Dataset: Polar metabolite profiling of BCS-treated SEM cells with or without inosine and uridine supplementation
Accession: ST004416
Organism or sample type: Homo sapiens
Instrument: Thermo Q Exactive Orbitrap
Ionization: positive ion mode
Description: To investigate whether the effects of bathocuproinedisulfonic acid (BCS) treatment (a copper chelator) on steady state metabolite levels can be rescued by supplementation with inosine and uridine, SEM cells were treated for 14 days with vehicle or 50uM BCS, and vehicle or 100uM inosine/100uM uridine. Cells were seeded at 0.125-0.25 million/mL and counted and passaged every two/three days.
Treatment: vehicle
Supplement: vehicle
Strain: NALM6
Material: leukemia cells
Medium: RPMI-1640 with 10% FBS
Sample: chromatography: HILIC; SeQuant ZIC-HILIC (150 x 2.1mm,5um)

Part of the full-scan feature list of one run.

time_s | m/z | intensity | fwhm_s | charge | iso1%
716 | 345.050 | 1.3e5 | 21 | - | -
716 | 994.107 | 8.1e4 | 32 | - | -
716 | 218.988 | 5.6e4 | 11 | - | -
716 | 448.232 | 5.5e4 | 35 | - | -
716 | 320.001 | 5.2e4 | 20 | - | -
717 | 176.139 | 3.6e5 | 28 | - | -
717 | 463.071 | 8.3e4 | 24 | - | -
717 | 393.290 | 4.6e4 | 32 | - | -
718 | 407.043 | 7.5e5 | 17 | 1 | 14
718 | 828.256 | 4.5e5 | 27 | - | -
718 | 423.017 | 1.1e5 | 15 | - | -
718 | 396.394 | 1.1e5 | 146 | - | -
718 | 284.991 | 1.1e5 | 21 | - | -
718 | 343.027 | 7.1e4 | 28 | - | -
718 | 824.096 | 6.9e4 | 15 | - | -
718 | 988.113 | 5.1e4 | 13 | - | -
719 | 424.101 | 5.2e5 | 13 | 1 | 15
719 | 827.755 | 1.4e5 | 25 | - | -
719 | 304.023 | 1.4e5 | 20 | - | -
719 | 993.907 | 1.3e5 | 25 | - | -
719 | 443.304 | 7.1e4 | 62 | - | -
719 | 994.307 | 5.9e4 | 17 | - | -
719 | 762.591 | 4.5e4 | 22 | - | -
721 | 243.965 | 4.3e5 | 20 | - | -
721 | 480.098 | 1.9e5 | 19 | - | -
721 | 828.590 | 1.8e5 | 34 | - | -
721 | 485.054 | 9.8e4 | 18 | - | -
721 | 435.076 | 7.4e4 | 35 | - | -
721 | 464.941 | 7.0e4 | 22 | - | -
721 | 259.939 | 6.8e4 | 21 | - | -
721 | 118.090 | 6.6e4 | 15 | - | -
721 | 251.047 | 4.7e4 | 25 | - | -
721 | 287.039 | 4.5e4 | 7 | - | -
722 | 828.423 | 3.6e5 | 27 | - | -
722 | 302.243 | 1.7e5 | 233 | - | -
722 | 206.055 | 1.3e5 | 28 | - | -
722 | 321.045 | 1.3e5 | 27 | - | -
722 | 286.248 | 1.2e5 | 205 | - | -
722 | 823.259 | 5.7e4 | 8 | - | -
722 | 828.924 | 5.4e4 | 19 | - | -
